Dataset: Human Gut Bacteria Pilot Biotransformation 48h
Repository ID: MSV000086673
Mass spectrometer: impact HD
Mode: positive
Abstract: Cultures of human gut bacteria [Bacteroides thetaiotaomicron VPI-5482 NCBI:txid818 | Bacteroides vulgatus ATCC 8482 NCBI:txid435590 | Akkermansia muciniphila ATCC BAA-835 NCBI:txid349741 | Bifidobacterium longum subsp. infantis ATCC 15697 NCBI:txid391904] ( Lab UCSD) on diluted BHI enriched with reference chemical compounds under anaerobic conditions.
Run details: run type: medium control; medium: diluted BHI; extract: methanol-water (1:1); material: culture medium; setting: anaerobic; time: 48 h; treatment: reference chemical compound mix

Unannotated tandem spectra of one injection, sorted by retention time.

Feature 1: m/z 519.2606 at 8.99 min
104.9930 (3), 107.9666 (3), 123.0430 (5), 176.0678 (10), 179.0726 (3), 193.0855 (4), 196.9971 (3), 233.0813 (3), 265.1062 (3), 293.1383 (3), 465.2670 (3), 517.3759 (6), 519.2616 (100)

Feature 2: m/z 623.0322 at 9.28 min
104.9937 (4), 107.9640 (6), 184.8909 (11), 214.9694 (5), 247.9338 (5), 331.9543 (5), 346.7924 (5), 349.9687 (4), 353.9574 (4), 393.9701 (12), 395.9658 (4), 413.9791 (12), 415.9760 (14), 455.9850 (9), 475.9963 (13), 477.9898 (19), 540.0065 (76), 541.0084 (10), 558.0156 (27), 623.0338 (100)

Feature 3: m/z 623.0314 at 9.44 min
289.9427 (5), 329.9596 (5), 331.9577 (7), 333.9501 (4), 351.9608 (6), 353.9551 (4), 393.9712 (13), 413.9747 (14), 415.9764 (10), 455.9894 (21), 457.9856 (6), 475.9960 (14), 477.9891 (31), 540.0063 (86), 541.0058 (13), 558.0201 (32), 559.0200 (5), 623.0317 (100)

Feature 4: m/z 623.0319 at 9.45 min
290.9307 (4), 291.9360 (5), 329.9602 (5), 331.9547 (11), 351.9602 (7), 353.9555 (6), 393.9732 (16), 395.9660 (5), 413.9760 (10), 415.9717 (17), 455.9887 (20), 457.9833 (5), 475.9961 (23), 477.9902 (38), 540.0060 (95), 541.0093 (9), 558.0182 (34), 559.0123 (6), 623.0320 (100)

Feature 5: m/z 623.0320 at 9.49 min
289.9438 (5), 331.9548 (9), 351.9586 (7), 373.9625 (4), 393.9726 (19), 413.9787 (11), 415.9731 (12), 455.9871 (14), 457.9817 (5), 475.9944 (20), 477.9892 (27), 540.0067 (86), 541.0079 (8), 558.0169 (32), 623.0333 (100)

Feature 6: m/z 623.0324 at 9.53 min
289.9438 (6), 331.9546 (10), 351.9598 (7), 393.9707 (15), 413.9782 (9), 415.9724 (9), 455.9877 (16), 457.9821 (5), 475.9943 (21), 477.9903 (37), 540.0065 (88), 541.0117 (8), 558.0178 (30), 623.0328 (100)

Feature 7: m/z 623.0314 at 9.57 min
289.9434 (5), 331.9551 (9), 351.9606 (8), 353.9565 (5), 393.9710 (18), 413.9778 (12), 415.9717 (14), 455.9860 (17), 457.9836 (7), 475.9939 (18), 477.9900 (36), 478.9894 (4), 540.0062 (97), 541.0074 (11), 558.0162 (31), 623.0322 (100)

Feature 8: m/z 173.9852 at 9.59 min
67.9943 (5), 77.0001 (5), 86.0059 (20), 90.9056 (5), 90.9481 (4), 92.8999 (5), 95.0101 (100), 96.0034 (4), 98.9747 (13), 104.0148 (50), 107.0002 (5), 108.9125 (5), 108.9578 (4), 109.9885 (6), 116.0059 (40), 116.9856 (8), 118.0000 (6), 125.0113 (30), 132.9598 (8), 134.9210 (7), 150.9689 (9), 168.9648 (4)

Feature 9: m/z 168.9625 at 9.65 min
62.9909 (16), 71.9308 (10), 90.9040 (30), 90.9481 (26), 95.0096 (16), 100.0010 (51), 100.9416 (10), 101.0030 (33), 101.9995 (61), 102.9713 (13), 108.0169 (100), 109.0125 (57), 110.0109 (32), 111.0066 (18), 126.9258 (14), 131.0069 (13), 136.9192 (16), 138.0196 (14), 139.9248 (12), 148.9190 (11), 153.9015 (15), 159.0073 (15)

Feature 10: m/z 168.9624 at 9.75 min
72.9365 (8), 86.0037 (9), 90.9045 (18), 92.9020 (8), 92.9930 (6), 95.0117 (12), 100.0009 (37), 101.0058 (35), 101.9994 (29), 102.9967 (9), 104.0155 (7), 108.0172 (100), 108.9141 (22), 109.0145 (46), 110.0099 (40), 111.0029 (8), 116.9079 (7), 120.9808 (9), 121.0844 (10), 137.9290 (7), 138.0179 (11), 154.9310 (7)

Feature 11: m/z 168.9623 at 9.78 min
72.9405 (8), 88.9688 (6), 90.9045 (23), 92.9942 (11), 93.9963 (8), 95.9533 (7), 99.0116 (11), 100.0015 (48), 101.0045 (34), 102.0005 (23), 102.9683 (6), 102.9964 (10), 108.0168 (100), 108.9130 (12), 108.9846 (7), 109.0166 (46), 110.0104 (42), 111.0069 (11), 118.0227 (7), 138.0201 (10), 139.9980 (7), 152.0014 (12)

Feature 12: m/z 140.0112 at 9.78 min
62.9909 (46), 79.0012 (27), 95.0104 (100), 96.0061 (42), 97.0066 (63), 99.0030 (46), 104.0138 (27), 110.0092 (33), 124.9646 (69), 125.0063 (37)

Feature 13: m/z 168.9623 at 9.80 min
72.9375 (17), 87.9067 (8), 90.9047 (22), 90.9507 (9), 92.9016 (11), 100.0012 (60), 101.0055 (29), 102.0006 (36), 104.0587 (11), 107.9551 (9), 108.0168 (100), 108.9592 (11), 109.0110 (43), 110.0108 (31), 111.0059 (12), 120.9795 (15), 138.9911 (10), 151.9987 (10), 153.9611 (13), 155.9367 (10), 156.9297 (9), 157.0141 (9)

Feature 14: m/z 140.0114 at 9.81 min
63.9981 (25), 67.9366 (29), 79.0220 (100), 86.0053 (25), 95.0089 (63), 96.0083 (36), 97.0073 (26), 100.0000 (31), 106.0118 (35), 110.0101 (52), 117.0002 (31), 124.9654 (78), 128.9630 (24)

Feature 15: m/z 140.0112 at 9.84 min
78.9978 (30), 79.0226 (100), 95.0103 (56), 100.0007 (31), 101.0073 (35), 101.9934 (32), 104.0160 (50), 106.0104 (28), 106.9563 (29), 108.0183 (36), 109.0040 (36), 110.0107 (31), 116.9712 (30), 124.9639 (98), 126.0089 (41)

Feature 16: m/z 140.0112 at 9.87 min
62.9913 (41), 79.0237 (100), 86.0060 (30), 96.0086 (23), 96.9947 (19), 104.0121 (26), 108.9903 (27), 109.0141 (25), 110.0076 (30), 118.0016 (21), 118.0134 (24), 119.0157 (73), 124.9664 (34)

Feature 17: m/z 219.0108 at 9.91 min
61.0127 (8), 79.0228 (6), 122.9854 (6), 125.9704 (6), 127.9684 (6), 132.9630 (4), 134.9562 (17), 136.9525 (5), 140.9955 (14), 142.9920 (5), 143.9852 (26), 144.9726 (7), 145.9796 (45), 150.9529 (7), 152.9677 (12), 157.0139 (9), 159.0078 (100), 161.0031 (68), 176.9812 (5), 179.0141 (4), 205.9841 (4), 219.0084 (6)

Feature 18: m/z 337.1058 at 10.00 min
89.9427 (8), 90.9488 (10), 101.9499 (61), 110.0712 (9), 118.9442 (13), 119.9604 (17), 134.9560 (37), 137.9744 (16), 150.9501 (14), 152.9676 (31), 155.9830 (16), 168.9625 (10), 169.9342 (11), 174.9879 (10), 178.9469 (37), 179.9639 (33), 196.9582 (47), 197.9756 (76), 198.9851 (23), 215.9855 (100), 216.9903 (13), 258.9896 (11)

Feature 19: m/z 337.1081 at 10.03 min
101.9501 (47), 110.0712 (11), 119.9610 (33), 125.9620 (12), 134.9576 (50), 137.9728 (16), 150.9529 (21), 151.9206 (9), 152.9686 (34), 154.9660 (10), 155.9838 (8), 156.0800 (9), 174.9869 (8), 178.9475 (51), 179.9653 (25), 196.9586 (79), 197.9766 (74), 198.9572 (10), 198.9840 (31), 215.9866 (100), 217.9914 (11), 256.9625 (11)
